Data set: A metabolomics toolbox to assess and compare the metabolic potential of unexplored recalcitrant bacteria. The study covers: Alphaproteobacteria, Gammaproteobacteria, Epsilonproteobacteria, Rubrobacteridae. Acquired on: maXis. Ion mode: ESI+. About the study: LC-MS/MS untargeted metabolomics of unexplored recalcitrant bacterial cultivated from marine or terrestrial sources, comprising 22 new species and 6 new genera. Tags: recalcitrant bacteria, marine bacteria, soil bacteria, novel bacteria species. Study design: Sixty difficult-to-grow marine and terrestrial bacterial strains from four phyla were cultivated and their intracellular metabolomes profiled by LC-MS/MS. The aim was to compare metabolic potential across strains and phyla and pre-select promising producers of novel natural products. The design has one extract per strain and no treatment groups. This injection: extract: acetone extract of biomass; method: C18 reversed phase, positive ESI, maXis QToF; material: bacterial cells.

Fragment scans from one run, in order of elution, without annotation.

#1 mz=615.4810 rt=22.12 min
++++ 50-100%: 615.480
++ 4-15%: 613.427
+ 0-4%: 613.464

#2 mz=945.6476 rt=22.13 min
++++ 50-100%: 945.649
+++ 15-50%: 943.668
+ 0-4%: 485.359 309.279 943.597 877.587 633.346

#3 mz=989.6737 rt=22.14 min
++++ 50-100%: 989.674
++ 4-15%: 987.694
+ 0-4%: 677.371 309.280 986.681 801.569 921.610

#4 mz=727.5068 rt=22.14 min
++++ 50-100%: 727.507
+ 0-4%: 725.516 725.966 725.453 661.439 662.428 233.077

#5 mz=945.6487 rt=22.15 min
++++ 50-100%: 945.648
+++ 15-50%: 943.668
+ 0-4%: 485.360 943.580 309.280 944.091 877.586

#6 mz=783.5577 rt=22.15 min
++++ 50-100%: 783.558
+ 0-4%: 751.488 781.495 781.994 751.991 752.492 780.990 750.478

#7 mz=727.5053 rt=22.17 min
++++ 50-100%: 727.507
+ 0-4%: 725.515 725.951 725.457 271.153 139.073

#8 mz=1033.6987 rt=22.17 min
++++ 50-100%: 1033.699
+ 0-4%: 1031.685 845.596 721.396 1030.703 846.600 309.279 722.400

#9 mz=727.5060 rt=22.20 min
++++ 50-100%: 727.507
+ 0-4%: 725.457 725.953 725.514 725.913 725.417 685.449

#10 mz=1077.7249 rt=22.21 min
++++ 50-100%: 1077.726
++ 4-15%: 1075.626 1075.717
+ 0-4%: 765.426 889.620 995.698 890.629 766.421 309.278

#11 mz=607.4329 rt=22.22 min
++++ 50-100%: 607.432
++ 4-15%: 605.895 605.395
+ 0-4%: 197.078 605.427 433.345 271.153

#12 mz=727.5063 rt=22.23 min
++++ 50-100%: 727.507
+ 0-4%: 725.914 685.950 685.448 725.413 725.476 725.514 725.975 628.898 196.144 686.447 628.400

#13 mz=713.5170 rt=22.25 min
++++ 50-100%: 713.516
+ 0-4%: 711.459 81.031 173.153 115.112 711.141 711.961 637.403 643.473

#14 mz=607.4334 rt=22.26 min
++++ 50-100%: 607.432
+++ 15-50%: 605.879
++ 4-15%: 605.380 197.079

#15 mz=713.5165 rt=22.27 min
++++ 50-100%: 713.517
+ 0-4%: 173.154 711.453

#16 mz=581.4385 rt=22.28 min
++++ 50-100%: 581.439
+ 0-4%: 579.880

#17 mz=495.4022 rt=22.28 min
++++ 50-100%: 495.401
++ 4-15%: 494.314
+ 0-4%: 495.331 494.815 495.834

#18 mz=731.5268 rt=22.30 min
++++ 50-100%: 731.527
+ 0-4%: 729.482 729.975 729.010 728.967

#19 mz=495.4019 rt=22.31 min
++++ 50-100%: 495.401
+ 0-4%: 453.367

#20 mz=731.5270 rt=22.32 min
++++ 50-100%: 731.527
+ 0-4%: 729.478 729.976

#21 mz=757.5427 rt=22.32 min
++++ 50-100%: 757.543
+ 0-4%: 687.503 755.523 756.023 688.505

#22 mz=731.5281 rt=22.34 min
++++ 50-100%: 731.527
+ 0-4%: 419.225

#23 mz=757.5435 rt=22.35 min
++++ 50-100%: 757.542
+ 0-4%: 755.521

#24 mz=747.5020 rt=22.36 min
++++ 50-100%: 747.500
+++ 15-50%: 745.505
+ 0-4%: 745.579 744.982 745.982

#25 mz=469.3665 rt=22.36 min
++++ 50-100%: 469.366
++ 4-15%: 429.373 411.361

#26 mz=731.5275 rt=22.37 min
++++ 50-100%: 731.528
+ 0-4%: 729.475 419.225

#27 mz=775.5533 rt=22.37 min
++++ 50-100%: 775.553
+ 0-4%: 773.516 463.252 774.004

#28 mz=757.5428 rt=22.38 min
++++ 50-100%: 757.542
+ 0-4%: 755.520

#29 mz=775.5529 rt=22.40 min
++++ 50-100%: 775.553
+ 0-4%: 463.251

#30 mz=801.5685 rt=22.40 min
++++ 50-100%: 801.569
+ 0-4%: 463.252 731.526

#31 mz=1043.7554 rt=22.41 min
++++ 50-100%: 1043.755 1041.741
+ 0-4%: 899.608 727.494 761.499 885.588 1041.586 886.591 900.604 1040.719 728.491

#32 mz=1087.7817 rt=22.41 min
++++ 50-100%: 1087.781 1085.766
+ 0-4%: 771.523 929.612 943.632 805.528 772.528 944.636 930.619 806.528 931.628 1085.676 1085.616 945.638 1084.755

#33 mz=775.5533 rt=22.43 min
++++ 50-100%: 775.554
+ 0-4%: 463.252

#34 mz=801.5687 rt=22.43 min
++++ 50-100%: 801.569
+ 0-4%: 799.580 463.252

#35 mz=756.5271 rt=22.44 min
++++ 50-100%: 756.527
+ 0-4%: 339.326 340.328

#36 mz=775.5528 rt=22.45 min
++++ 50-100%: 775.554
+ 0-4%: 463.251

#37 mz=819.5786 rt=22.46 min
++++ 50-100%: 819.579
+ 0-4%: 817.540 507.277

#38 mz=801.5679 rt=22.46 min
++++ 50-100%: 801.568
+ 0-4%: 799.578 463.252

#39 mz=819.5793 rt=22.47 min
++++ 50-100%: 819.579
+ 0-4%: 507.277

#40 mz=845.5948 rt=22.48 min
++++ 50-100%: 845.595
+ 0-4%: 775.552 776.558 643.432 507.277 233.077 843.603

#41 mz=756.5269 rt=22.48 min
++++ 50-100%: 756.528
+ 0-4%: 754.551 139.073

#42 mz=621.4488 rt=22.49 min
++++ 50-100%: 621.448
++ 4-15%: 211.095
+ 0-4%: 619.909 619.410 619.435 433.345 618.935 619.843

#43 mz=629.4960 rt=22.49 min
++++ 50-100%: 629.496
+ 0-4%: 627.911 627.405 627.479

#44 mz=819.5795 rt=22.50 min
++++ 50-100%: 819.579
+ 0-4%: 507.278

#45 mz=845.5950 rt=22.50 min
++++ 50-100%: 845.595
+ 0-4%: 507.277 643.431 233.076 579.298

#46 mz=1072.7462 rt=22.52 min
++++ 50-100%: 1072.747
++ 4-15%: 899.605 900.609 1070.731 1025.748 799.515 1009.750 727.496 1026.750
+ 0-4%: 855.579 1010.754 800.520 927.637 1069.762 728.499 841.564 856.582 617.350 1027.753 842.571 928.641 901.612

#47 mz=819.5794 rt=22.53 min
++++ 50-100%: 819.580
+ 0-4%: 507.278

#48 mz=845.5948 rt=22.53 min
++++ 50-100%: 845.595
+ 0-4%: 507.276 643.430

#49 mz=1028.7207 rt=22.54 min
++++ 50-100%: 1028.720
++ 4-15%: 1026.705 855.578 856.582
+ 0-4%: 965.724 755.492 683.469 981.720 1025.740 756.492 811.553 684.474 966.727 982.723 883.609 884.616 797.537 769.502 573.323 857.587 812.558 699.465

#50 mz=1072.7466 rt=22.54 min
++++ 50-100%: 1072.745
+++ 15-50%: 899.605 1070.730
++ 4-15%: 900.609 1025.746 727.496 1026.751 799.517 1009.751 1010.753
+ 0-4%: 1069.760 728.500 901.610 927.634 855.578 841.563 800.515 856.580 617.350 813.531 743.490 1027.750

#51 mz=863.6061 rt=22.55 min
++++ 50-100%: 863.606
+ 0-4%: 861.570 551.303

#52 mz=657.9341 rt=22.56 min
++++ 50-100%: 657.934
+++ 15-50%: 655.438 655.940
++ 4-15%: 571.365
+ 0-4%: 571.864 586.866 250.177 587.368 634.433 572.365 634.933

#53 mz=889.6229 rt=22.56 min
++++ 50-100%: 889.622
++ 4-15%: 819.578 820.582
+ 0-4%: 887.628 821.587 551.302 886.633

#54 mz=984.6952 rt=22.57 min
++++ 50-100%: 984.694
+++ 15-50%: 982.677
++ 4-15%: 811.553 981.708
+ 0-4%: 812.554 711.463 639.443 839.587 937.692 921.693

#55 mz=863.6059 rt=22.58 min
++++ 50-100%: 863.606
+ 0-4%: 551.303

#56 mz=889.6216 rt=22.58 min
++++ 50-100%: 889.621
+ 0-4%: 887.630 819.579 551.305 886.630 820.583

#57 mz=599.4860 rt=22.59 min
++++ 50-100%: 599.485
+ 0-4%: 597.395 597.895 597.467

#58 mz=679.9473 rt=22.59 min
++++ 50-100%: 679.947
+++ 15-50%: 677.451
++ 4-15%: 677.954 593.377
+ 0-4%: 593.879 656.951 609.383 608.881

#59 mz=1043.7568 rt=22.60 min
++++ 50-100%: 1043.756
+++ 15-50%: 1041.740
+ 0-4%: 727.496 761.500 1040.726 728.497 762.501

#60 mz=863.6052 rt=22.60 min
++++ 50-100%: 863.606
+ 0-4%: 551.304

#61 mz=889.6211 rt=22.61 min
++++ 50-100%: 889.621
+ 0-4%: 887.632 551.303 886.631 623.325

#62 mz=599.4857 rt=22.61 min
++++ 50-100%: 599.485
+ 0-4%: 597.397 597.898 597.464

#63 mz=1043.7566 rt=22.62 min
++++ 50-100%: 1043.755
+++ 15-50%: 1041.739
+ 0-4%: 727.495 1040.728 761.501 728.498 973.679 762.500
